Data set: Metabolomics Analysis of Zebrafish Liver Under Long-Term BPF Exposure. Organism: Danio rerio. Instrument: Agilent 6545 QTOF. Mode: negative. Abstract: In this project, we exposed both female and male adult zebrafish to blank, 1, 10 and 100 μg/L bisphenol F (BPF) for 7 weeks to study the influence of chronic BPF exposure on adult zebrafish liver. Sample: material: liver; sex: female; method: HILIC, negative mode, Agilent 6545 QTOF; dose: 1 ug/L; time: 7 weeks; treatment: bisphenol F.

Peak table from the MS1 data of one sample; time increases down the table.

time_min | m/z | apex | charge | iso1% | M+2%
2.50 | 191.1 | 3.9e2 | - | - | -
2.50 | 256.2 | 3.8e2 | - | - | -
2.50 | 171.1 | 2.4e2 | - | - | -
2.52 | 537.2 | 3.5e2 | - | - | -
2.55 | 150.0 | 2.5e2 | - | - | -
2.58 | 189.0 | 4.1e2 | - | - | -
2.62 | 93.0 | 4.1e2 | - | - | -
2.72 | 254.0 | 3.3e2 | - | - | -
2.73 | 256.2 | 3.8e2 | - | - | -
2.73 | 81.0 | 2.4e2 | - | - | -
2.75 | 236.0 | 3.7e2 | - | - | -
2.75 | 966.0 | 2.5e2 | - | - | -
2.82 | 85.0 | 3.1e2 | - | - | -
2.83 | 448.0 | 3.5e2 | - | - | -
2.83 | 232.9 | 2.7e2 | - | - | -
2.85 | 312.1 | 3.4e2 | - | - | -
2.87 | 149.0 | 4.5e2 | - | - | -
2.91 | 85.0 | 2.9e2 | - | - | -
2.93 | 217.1 | 3.3e2 | - | - | -
2.93 | 105.9 | 3.0e2 | - | - | -
2.96 | 71.0 | 3.6e2 | - | - | -
3.00 | 259.1 | 3.2e2 | - | - | -
3.01 | 101.1 | 4.1e2 | - | - | -
3.05 | 101.0 | 3.2e2 | - | - | -
3.05 | 171.1 | 2.4e2 | - | - | -
3.06 | 284.3 | 3.3e2 | - | - | -
3.08 | 85.0 | 3.5e2 | - | - | -
3.13 | 198.0 | 4.7e2 | - | - | -
3.13 | 297.2 | 4.0e2 | - | - | -
3.15 | 180.0 | 4.4e2 | - | - | -
3.15 | 93.0 | 3.7e2 | - | - | -
3.15 | 81.0 | 2.7e2 | - | - | -
3.16 | 101.0 | 3.8e2 | - | - | -
3.16 | 440.1 | 3.4e2 | - | - | -
3.18 | 425.0 | 3.7e2 | - | - | -
3.18 | 966.0 | 3.2e2 | - | - | -
3.20 | 279.0 | 3.5e2 | - | - | -
3.21 | 462.2 | 3.0e2 | - | - | -
3.23 | 87.0 | 4.3e2 | - | - | -
3.25 | 256.2 | 3.0e2 | - | - | -
3.35 | 437.2 | 4.4e2 | - | - | -
3.35 | 322.1 | 2.6e2 | - | - | -
3.36 | 105.9 | 2.9e2 | - | - | -
3.40 | 400.1 | 4.5e2 | - | - | -
3.40 | 389.1 | 4.3e2 | - | - | -
3.45 | 410.1 | 4.5e2 | - | - | -
3.45 | 272.9 | 4.1e2 | - | - | -
3.45 | 204.0 | 3.9e2 | - | - | -
3.46 | 208.9 | 3.4e2 | - | - | -
3.46 | 392.1 | 3.0e2 | - | - | -
3.50 | 256.2 | 3.0e2 | - | - | -
3.54 | 281.0 | 4.4e2 | - | - | -
3.54 | 93.0 | 2.5e2 | - | - | -
3.56 | 159.0 | 2.7e2 | - | - | -
3.58 | 154.1 | 4.3e2 | - | - | -
3.66 | 154.9 | 3.3e2 | - | - | -
3.66 | 216.1 | 3.1e2 | - | - | -
3.71 | 81.0 | 3.3e2 | - | - | -
3.74 | 87.0 | 3.8e2 | - | - | -
3.76 | 80.0 | 3.4e2 | - | - | -
3.78 | 408.1 | 2.9e2 | - | - | -
3.79 | 258.9 | 3.6e2 | - | - | -
3.81 | 143.1 | 3.9e2 | - | - | -
3.81 | 383.0 | 3.7e2 | - | - | -
3.81 | 281.0 | 2.8e2 | - | - | -
3.81 | 102.0 | 2.7e2 | - | - | -
3.86 | 165.1 | 3.7e2 | - | - | -
3.88 | 189.0 | 3.8e2 | - | - | -
3.89 | 338.0 | 4.4e2 | - | - | -
3.89 | 101.1 | 4.1e2 | - | - | -
3.91 | 209.0 | 2.8e2 | - | - | -
3.93 | 184.1 | 3.3e2 | - | - | -
3.93 | 105.9 | 2.9e2 | - | - | -
3.96 | 256.2 | 3.0e2 | - | - | -
3.96 | 338.1 | 2.7e2 | - | - | -
3.99 | 125.9 | 3.2e2 | - | - | -
4.04 | 134.1 | 3.3e2 | - | - | -
4.09 | 123.9 | 3.8e2 | - | - | -
4.09 | 136.0 | 3.0e2 | - | - | -
4.16 | 188.1 | 3.8e2 | - | - | -
4.17 | 299.0 | 3.2e2 | - | - | -
4.37 | 514.7 | 4.1e2 | - | - | -
4.39 | 143.1 | 3.3e2 | - | - | -
4.39 | 89.0 | 2.6e2 | - | - | -
4.46 | 169.1 | 2.6e2 | - | - | -
4.49 | 141.0 | 4.5e2 | - | - | -
4.52 | 343.1 | 4.0e2 | - | - | -
4.56 | 336.1 | 3.8e2 | - | - | -
4.56 | 182.1 | 3.3e2 | - | - | -
4.57 | 115.1 | 3.9e2 | - | - | -
4.62 | 184.1 | 3.5e2 | - | - | -
4.62 | 105.9 | 3.3e2 | - | - | -
4.64 | 157.1 | 3.9e2 | - | - | -
4.66 | 102.1 | 4.1e2 | - | - | -
4.66 | 113.0 | 2.9e2 | - | - | -
4.71 | 304.7 | 3.0e2 | - | - | -
4.72 | 167.9 | 3.6e2 | - | - | -
4.79 | 143.1 | 4.4e2 | - | - | -
4.79 | 85.0 | 2.2e2 | - | - | -
4.81 | 89.0 | 4.1e2 | - | - | -
4.81 | 560.9 | 3.7e2 | - | - | -
4.82 | 169.1 | 3.5e2 | - | - | -
4.84 | 293.2 | 4.1e2 | - | - | -
4.85 | 236.1 | 4.5e2 | - | - | -
4.85 | 187.1 | 4.4e2 | - | - | -
4.85 | 327.0 | 4.2e2 | - | - | -
4.85 | 311.2 | 3.7e2 | - | - | -
4.87 | 171.0 | 4.0e2 | - | - | -
4.87 | 88.0 | 3.2e2 | - | - | -
4.87 | 101.0 | 3.2e2 | - | - | -
4.87 | 350.1 | 3.0e2 | - | - | -
4.95 | 288.9 | 2.9e2 | - | - | -
4.99 | 165.0 | 3.7e2 | - | - | -
4.99 | 256.0 | 3.7e2 | - | - | -
4.99 | 136.9 | 3.5e2 | - | - | -
4.99 | 180.0 | 3.5e2 | - | - | -
4.99 | 248.1 | 2.8e2 | - | - | -
5.00 | 312.9 | 2.8e2 | - | - | -
5.04 | 133.0 | 4.5e2 | - | - | -
5.07 | 81.0 | 4.3e2 | - | - | -
5.09 | 87.0 | 2.9e2 | - | - | -
5.10 | 163.0 | 3.4e2 | - | - | -
5.10 | 145.0 | 2.9e2 | - | - | -
5.15 | 189.0 | 4.3e2 | - | - | -
5.15 | 312.0 | 4.1e2 | - | - | -
5.17 | 327.1 | 3.4e2 | - | - | -
5.17 | 136.0 | 3.2e2 | - | - | -
5.19 | 391.0 | 3.8e2 | - | - | -
5.19 | 292.1 | 3.7e2 | - | - | -
5.19 | 101.0 | 3.6e2 | - | - | -
5.19 | 161.0 | 3.1e2 | - | - | -
5.20 | 157.0 | 3.2e2 | - | - | -
5.22 | 117.0 | 3.7e2 | - | - | -
5.24 | 273.0 | 2.9e2 | - | - | -
5.27 | 250.1 | 3.6e2 | - | - | -
5.27 | 129.1 | 3.0e2 | - | - | -
5.29 | 336.9 | 4.1e2 | - | - | -
5.29 | 305.0 | 3.7e2 | - | - | -
5.32 | 293.2 | 4.2e2 | - | - | -
5.32 | 169.1 | 3.3e2 | - | - | -
5.34 | 157.1 | 3.7e2 | - | - | -
5.37 | 140.1 | 4.1e2 | - | - | -
5.39 | 560.9 | 3.9e2 | - | - | -
5.40 | 85.0 | 4.0e2 | - | - | -
5.42 | 105.9 | 3.6e2 | - | - | -
5.47 | 145.0 | 4.6e2 | - | - | -
5.47 | 301.0 | 4.2e2 | - | - | -
5.47 | 317.0 | 2.8e2 | - | - | -
5.48 | 190.0 | 4.2e2 | - | - | -
5.48 | 85.0 | 3.6e2 | - | - | -
5.53 | 214.1 | 4.6e2 | - | - | -
5.55 | 87.0 | 3.7e2 | - | - | -
5.57 | 315.1 | 4.7e2 | - | - | -
5.57 | 377.0 | 3.8e2 | - | - | -
5.58 | 278.1 | 3.4e2 | - | - | -
5.60 | 347.1 | 4.2e2 | - | - | -
5.60 | 384.1 | 4.1e2 | - | - | -
5.60 | 377.1 | 3.0e2 | - | - | -
5.65 | 145.0 | 3.5e2 | - | - | -
5.65 | 173.0 | 2.8e2 | - | - | -
5.65 | 451.1 | 2.8e2 | - | - | -
5.67 | 486.1 | 4.4e2 | - | - | -
5.67 | 449.1 | 3.5e2 | - | - | -
5.68 | 443.1 | 4.0e2 | - | - | -
5.68 | 414.1 | 3.8e2 | - | - | -
5.68 | 153.0 | 3.8e2 | - | - | -
5.68 | 157.1 | 3.3e2 | - | - | -
5.75 | 560.9 | 3.7e2 | - | - | -
5.77 | 206.0 | 2.8e2 | - | - | -
5.80 | 117.0 | 4.1e2 | - | - | -
5.82 | 293.2 | 2.8e2 | - | - | -
5.83 | 229.0 | 3.4e2 | - | - | -
5.85 | 190.0 | 4.0e2 | - | - | -
5.85 | 105.9 | 4.0e2 | - | - | -
5.87 | 237.1 | 3.0e2 | - | - | -
5.88 | 349.2 | 4.3e2 | - | - | -
5.88 | 157.1 | 3.7e2 | - | - | -
5.88 | 201.0 | 3.0e2 | - | - | -
5.88 | 463.1 | 3.0e2 | - | - | -
5.90 | 95.0 | 2.8e2 | - | - | -
5.92 | 254.0 | 4.1e2 | - | - | -
5.93 | 143.1 | 3.5e2 | - | - | -
5.93 | 220.0 | 2.4e2 | - | - | -
6.20 | 111.9 | 4.6e2 | - | - | -
6.35 | 196.0 | 4.4e2 | - | - | -
6.35 | 572.1 | 3.7e2 | - | - | -
6.38 | 116.9 | 4.6e2 | - | - | -
6.43 | 292.1 | 3.8e2 | - | - | -
6.46 | 165.0 | 3.4e2 | - | - | -
6.46 | 157.1 | 2.8e2 | - | - | -
6.53 | 111.0 | 3.4e2 | - | - | -
6.55 | 267.1 | 3.7e2 | - | - | -
6.56 | 231.1 | 3.3e2 | - | - | -
6.56 | 293.2 | 3.2e2 | - | - | -
6.56 | 121.0 | 2.8e2 | - | - | -
6.58 | 116.9 | 4.3e2 | - | - | -
6.60 | 103.0 | 3.5e2 | - | - | -
6.63 | 143.1 | 4.4e2 | - | - | -
6.63 | 446.1 | 4.2e2 | - | - | -
6.66 | 263.1 | 3.9e2 | - | - | -
